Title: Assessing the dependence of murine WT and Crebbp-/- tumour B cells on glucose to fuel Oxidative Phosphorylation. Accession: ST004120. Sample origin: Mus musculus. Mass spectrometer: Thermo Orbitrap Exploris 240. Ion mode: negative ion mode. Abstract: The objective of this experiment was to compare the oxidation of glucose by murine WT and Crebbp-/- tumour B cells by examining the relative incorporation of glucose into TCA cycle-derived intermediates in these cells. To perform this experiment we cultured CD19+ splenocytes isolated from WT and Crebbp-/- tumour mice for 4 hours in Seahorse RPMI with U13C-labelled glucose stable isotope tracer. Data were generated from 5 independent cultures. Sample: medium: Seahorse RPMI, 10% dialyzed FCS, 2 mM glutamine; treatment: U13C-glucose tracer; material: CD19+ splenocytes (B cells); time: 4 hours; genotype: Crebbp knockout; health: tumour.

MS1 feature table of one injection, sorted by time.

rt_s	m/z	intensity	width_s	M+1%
716	198.954	4.2e4	270	-
717	193.026	2.6e5	84	-
717	347.987	4.8e4	85	-
720	196.929	8.9e4	127	-
720	229.072	3.8e4	229	-
722	195.906	6.7e5	4	-
722	192.911	2.2e5	4	-
722	273.883	1.6e5	4	-
722	196.905	5.0e4	10	-
723	158.944	1.3e5	126	-
724	330.039	3.7e4	127	-
725	227.092	4.7e4	244	-
728	162.960	5.8e4	85	-
728	521.983	5.6e4	71	-
731	226.108	3.9e4	240	-
732	145.098	6.6e4	13	-
733	194.030	1.6e5	86	-
734	258.891	4.8e4	99	-
736	73.030	4.7e5	38	-
736	235.954	6.2e4	52	-
737	81.046	5.9e5	13	-
738	111.009	1.6e5	91	-
738	112.937	6.2e4	11	-
740	272.883	7.5e5	4	-
740	117.929	3.3e5	4	-
740	192.911	2.8e5	4	-
740	114.934	1.4e5	4	-
740	273.883	1.3e5	4	-
740	196.903	1.3e5	4	-
740	118.927	8.1e4	7	-
742	355.098	4.6e4	72	-
743	196.976	7.6e4	10	-
745	243.087	4.2e4	214	-
746	194.908	4.5e4	9	-
750	272.883	5.8e5	5	-
750	117.929	2.7e5	5	-
750	192.911	2.3e5	5	-
750	114.934	1.1e5	12	-
750	196.904	7.3e4	7	-
751	165.058	8.2e4	9	-
752	81.046	5.9e5	28	-
753	391.040	7.5e4	12	-
753	413.022	5.0e4	13	-
754	172.958	6.2e5	49	-
754	195.086	3.9e5	12	7
754	169.098	3.1e5	205	-
754	131.083	2.9e5	11	-
754	271.081	2.0e5	11	-
754	369.198	1.2e5	7	-
754	178.060	1.1e5	11	-
754	315.045	9.8e4	15	-
754	173.958	7.5e4	143	-
754	445.193	5.8e4	8	-
754	118.051	4.1e4	88	-
754	391.180	4.0e4	8	-
754	337.027	3.9e4	15	-
754	164.035	3.9e4	213	-
754	295.034	3.8e4	12	-
755	293.063	2.4e5	11	-
755	384.192	2.2e5	12	19
755	235.079	1.5e5	12	-
755	362.148	1.1e5	14	-
755	347.216	8.2e4	9	-
755	504.151	7.7e4	13	-
755	229.062	7.6e4	11	-
755	301.051	6.5e4	11	-
755	482.169	5.0e4	10	-
755	467.175	5.0e4	9	-
755	213.084	4.6e4	12	-
755	156.078	4.0e4	11	-
755	489.157	3.9e4	8	-
755	174.101	3.8e4	12	-
757	195.906	6.5e5	4	-
757	272.883	3.8e5	4	-
757	117.929	2.0e5	4	-
757	192.911	1.9e5	4	-
760	165.058	7.7e4	8	-
761	172.958	5.9e5	7	-
762	343.063	4.7e4	50	-
763	215.092	4.1e4	194	-
767	172.958	5.5e5	6	-
768	165.058	9.0e4	8	21
769	162.960	6.1e4	15	-
771	117.929	6.3e5	4	-
771	272.883	5.6e5	6	-
771	114.934	2.9e5	4	-
771	192.911	2.4e5	6	-
771	118.918	1.1e5	4	-
771	273.883	1.1e5	9	-
771	196.903	1.0e5	6	-
771	232.925	8.8e4	144	-
771	196.895	8.4e4	6	-
771	196.904	5.2e4	4	-
771	86.000	3.8e4	11	-
774	89.024	4.5e5	29	-
775	81.046	5.7e5	11	-
775	377.142	8.4e4	223	-
779	273.883	7.0e4	6	-
780	96.977	7.8e4	282	-
781	165.058	7.4e4	11	-
782	195.906	5.8e5	7	-
782	272.883	4.1e5	7	-
782	117.929	1.8e5	4	-
782	192.911	1.5e5	7	-
782	196.903	8.9e4	8	-
782	114.934	7.9e4	5	-
786	73.030	4.7e5	59	-
786	165.058	7.6e4	4	-
787	170.997	4.6e5	29	-
788	81.046	5.4e5	12	-
788	272.883	2.1e5	4	-
790	444.199	4.7e4	173	-
791	91.022	4.8e5	39	-
792	117.929	3.0e5	4	-
792	272.883	2.2e5	7	-
792	114.934	1.3e5	4	-
792	118.927	7.9e4	7	-
792	165.058	7.3e4	6	-
794	293.176	4.8e4	239	-
799	165.058	7.8e4	8	-
799	81.046	5.4e5	14	-
800	195.906	6.2e5	4	10
800	272.883	3.8e5	4	-
800	117.929	3.7e5	7	-
800	192.911	1.8e5	4	-
800	118.918	1.7e5	4	-
803	114.934	1.4e5	8	-
803	165.058	8.2e4	4	-
806	170.082	4.1e4	336	-
807	165.058	7.2e4	5	-
807	74.994	7.2e4	252	-
807	268.071	5.5e4	112	-
809	195.906	3.8e5	4	-
809	272.883	2.4e5	4	-
809	117.929	1.8e5	4	-
810	238.128	4.9e4	229	-
812	81.046	5.0e5	9	-
812	170.997	4.6e5	83	-
812	580.258	7.4e4	252	-
812	234.926	4.5e4	104	-
812	240.022	3.8e4	124	-
813	89.024	4.5e5	20	-
814	195.906	4.2e5	4	-
814	272.883	2.7e5	4	-
814	117.929	2.3e5	4	-
814	192.911	1.2e5	4	-
814	114.934	1.1e5	4	-
814	196.903	6.4e4	11	-
816	172.958	6.0e5	74	-
816	165.058	7.7e4	14	20
819	154.947	1.3e5	168	-
820	174.955	4.8e4	141	-
824	81.046	4.9e5	8	-
827	162.960	8.2e4	38	-
828	81.046	5.2e5	14	-
828	90.971	2.0e5	271	-
828	408.891	4.2e4	87	-
833	165.058	7.5e4	11	-
834	76.988	4.8e4	6	-
835	312.903	4.1e4	126	-
836	91.022	4.8e5	14	-
837	89.024	4.3e5	21	-
838	195.906	4.6e5	4	-
838	117.929	3.5e5	4	-
838	272.883	2.8e5	4	-
838	114.934	1.6e5	4	-
838	192.911	1.5e5	4	-
838	165.058	7.3e4	5	-
839	73.030	4.6e5	29	-
840	239.140	2.0e5	300	-
840	406.902	7.7e4	93	-
841	165.058	7.8e4	8	-
843	91.022	4.8e5	7	-
845	250.948	1.8e5	103	-
845	328.925	1.3e5	97	-
845	305.994	4.8e4	128	-
846	81.046	4.7e5	7	-
847	195.906	3.0e5	4	-
847	272.883	2.2e5	4	-
847	192.911	1.0e5	4	-
848	96.970	7.8e5	12	-
849	162.960	1.0e5	21	-
853	81.046	4.9e5	11	-
853	195.906	4.2e5	4	-
853	98.025	4.1e5	9	-
853	114.934	2.8e5	4	-
853	272.883	2.2e5	4	-
853	192.911	1.4e5	4	-
853	118.918	1.1e5	4	-
853	165.058	7.7e4	20	-
855	314.886	6.2e4	95	-
855	193.026	6.2e4	24	-
855	154.960	4.6e4	91	-
856	117.929	4.3e5	4	-
856	195.906	2.6e5	4	-
856	114.934	1.9e5	4	-
856	272.883	1.3e5	4	-
859	81.046	4.9e5	17	-
860	117.929	2.4e5	4	-
860	272.883	1.5e5	4	-
860	114.934	1.0e5	5	-
864	162.960	1.3e5	14	-
864	172.970	1.1e5	109	-
866	91.022	4.8e5	25	-
866	195.906	3.8e5	4	-
866	272.883	1.9e5	4	-
866	192.911	1.2e5	4	-
866	196.903	3.8e4	4	-
870	162.960	1.4e5	6	-
870	254.919	1.1e5	89	-
870	250.037	9.8e4	144	-
871	355.098	5.0e4	129	-
871	140.966	4.0e4	142	-
873	73.030	4.6e5	19	-
874	94.993	3.4e5	129	-
874	162.960	1.7e5	4	-
874	156.943	8.9e4	194	-
874	354.878	4.7e4	62	-
875	165.058	7.1e4	12	-
877	206.047	2.5e5	241	-
878	280.873	3.7e4	27	-
879	194.952	1.0e5	80	-
880	81.046	4.7e5	8	-
883	195.906	5.1e5	4	-
883	117.929	2.8e5	4	-
883	272.883	1.9e5	7	-
883	192.911	1.8e5	6	-
885	100.986	3.0e5	22	-
886	290.029	9.4e4	51	-
886	234.945	6.5e4	28	-
886	347.987	5.3e4	71	-
886	196.936	4.0e4	37	-
886	222.915	1.2e5	62	-
886	294.911	5.3e4	35	-
887	96.970	5.7e5	25	-
887	286.922	4.2e4	18	-
888	246.930	8.3e4	26	-
889	162.960	6.2e5	9	-
889	100.986	3.7e5	5	-
889	413.959	4.6e4	24	-
890	272.019	1.2e5	63	-
890	262.907	1.1e5	26	-
890	328.879	1.0e5	16	-
890	180.958	9.1e4	48	-
891	117.929	1.9e5	4	-
891	118.918	5.2e4	5	-
892	300.917	4.6e4	15	-
893	224.916	2.3e5	26	-
893	264.908	1.7e5	20	-
893	377.983	1.6e5	17	-
893	244.906	8.3e4	20	-
894	312.011	2.5e5	27	8
894	417.975	1.2e5	15	-
894	394.851	7.9e4	10	-
894	310.878	7.8e4	16	-
894	204.913	6.8e4	29	-
894	527.973	4.1e4	11	-
894	418.866	4.0e4	13	-
895	370.872	1.9e5	12	-
895	304.901	9.2e4	15	-
895	434.843	7.3e4	9	-
895	350.870	7.2e4	12	-
895	250.920	4.8e4	9	-
896	122.968	6.5e5	11	-
896	330.880	1.0e5	15	-
896	483.947	8.3e4	11	-
896	458.826	7.5e4	8	-
896	306.922	6.1e4	10	-
896	478.858	6.0e4	8	-
896	611.956	6.0e4	10	-
896	352.894	5.5e4	16	-
896	456.834	5.4e4	9	-
896	522.806	4.8e4	7	-
896	352.862	3.7e4	10	-
897	436.844	1.6e5	9	-
897	291.895	1.2e5	9	-
897	344.877	1.0e5	9	-
897	416.842	7.4e4	9	-
897	355.873	6.0e4	9	-
897	373.885	5.9e4	15	-
897	500.815	5.6e4	8	-
897	523.940	5.0e4	9	-
897	542.809	4.9e4	9	-
897	629.904	4.5e4	7	-
897	258.909	4.2e4	8	-
897	840.698	4.2e4	5	-
898	396.861	1.6e5	8	-
898	311.891	1.2e5	8	-
898	323.883	1.2e5	8	-
898	397.859	1.1e5	9	-
898	564.791	1.0e5	8	-
898	417.854	9.4e4	6	45
898	120.972	9.3e4	16	-
898	589.911	8.2e4	9	-
898	384.876	8.1e4	10	-
898	482.829	7.9e4	12	-
898	409.867	7.6e4	8	-
898	303.903	7.5e4	7	-
898	333.899	7.2e4	6	-
898	438.865	6.9e4	8	-
898	375.869	6.8e4	7	-
898	442.853	6.7e4	8	-
898	336.889	6.6e4	8	-
898	470.837	6.4e4	6	-
898	620.783	5.6e4	5	-
898	87.020	5.4e4	239	-
898	860.702	5.0e4	7	-
898	412.886	4.7e4	6	-
898	439.863	4.3e4	6	-
898	210.081	4.2e4	9	-
898	346.888	4.0e4	7	-
899	376.865	1.7e5	8	-
899	588.794	1.3e5	6	-
899	641.776	1.2e5	7	-
899	356.885	9.8e4	8	-
899	450.841	9.1e4	9	-
899	670.755	9.0e4	8	-
899	429.847	8.1e4	7	-
899	630.785	8.0e4	13	-
899	661.771	7.9e4	7	-
899	386.881	7.7e4	7	-
899	399.870	7.5e4	6	-
899	515.831	7.5e4	8	-
899	419.867	7.0e4	8	-
899	485.838	6.7e4	6	-
899	462.849	6.3e4	7	-
899	408.855	6.2e4	9	-
899	389.870	6.2e4	8	-
899	523.820	6.1e4	8	-
899	577.803	6.1e4	7	-
899	662.771	6.0e4	12	-
899	548.817	5.8e4	7	-
899	417.862	5.0e4	8	-
899	621.796	5.0e4	6	-
899	495.834	4.9e4	8	-
899	568.813	4.6e4	7	-
899	736.747	4.2e4	8	-
899	567.801	3.8e4	7	-
900	89.024	4.9e5	46	-
900	555.807	1.3e5	7	57
900	449.843	1.1e5	7	-
900	364.873	1.1e5	8	-
900	505.834	9.6e4	12	-
900	694.758	9.5e4	7	-
900	452.852	9.0e4	8	-
900	609.788	8.0e4	7	-
900	608.789	7.6e4	5	-
900	558.817	7.4e4	8	-
900	538.821	7.3e4	6	-
900	591.803	6.5e4	7	-
900	366.884	5.5e4	7	-
900	682.766	5.4e4	5	-
900	640.779	4.5e4	7	-
900	857.376	4.5e4	8	-
900	853.705	3.9e4	6	-
900	735.748	3.8e4	6	-
900	629.784	3.7e4	5	-
901	226.987	9.5e4	329	-
901	115.004	8.6e4	48	-
901	503.824	8.3e4	7	-
901	611.799	8.1e4	8	-
901	747.740	7.8e4	11	-
901	576.801	5.9e4	7	-
901	644.785	5.8e4	6	-
901	751.412	5.6e4	6	-
902	714.754	7.4e4	7	-
902	800.723	6.0e4	6	-
902	752.078	5.1e4	6	-
902	808.725	5.1e4	6	-
902	673.765	5.0e4	7	-
903	71.014	1.1e5	49	-
903	702.759	7.4e4	6	-
903	537.832	5.4e4	4	-
903	400.885	3.8e4	6	-
904	116.929	6.3e5	4	-
904	73.030	5.0e5	31	-
905	96.988	6.3e5	4	-
905	739.428	1.5e5	8	-
905	130.061	4.3e4	60	-
905	81.046	5.4e5	36	-
905	180.958	5.6e4	5	-
905	886.726	4.8e4	6	-
906	897.703	2.3e5	19	-
906	168.961	1.3e5	5	-
906	73.726	5.4e4	6	-
907	648.118	1.7e5	15	-
907	188.945	9.9e4	6	-
907	747.090	9.4e4	7	-
907	732.760	9.4e4	8	-
908	767.413	5.6e5	17	-
908	176.976	5.0e5	5	-
908	228.938	3.3e5	13	-
908	788.088	2.5e5	14	-
908	866.716	2.2e5	21	-
908	717.446	1.9e5	9	-
908	795.415	1.4e5	18	-
908	851.404	9.9e4	8	-
908	725.441	7.1e4	7	-
909	89.024	4.8e5	68	-
909	873.377	3.4e5	20	-
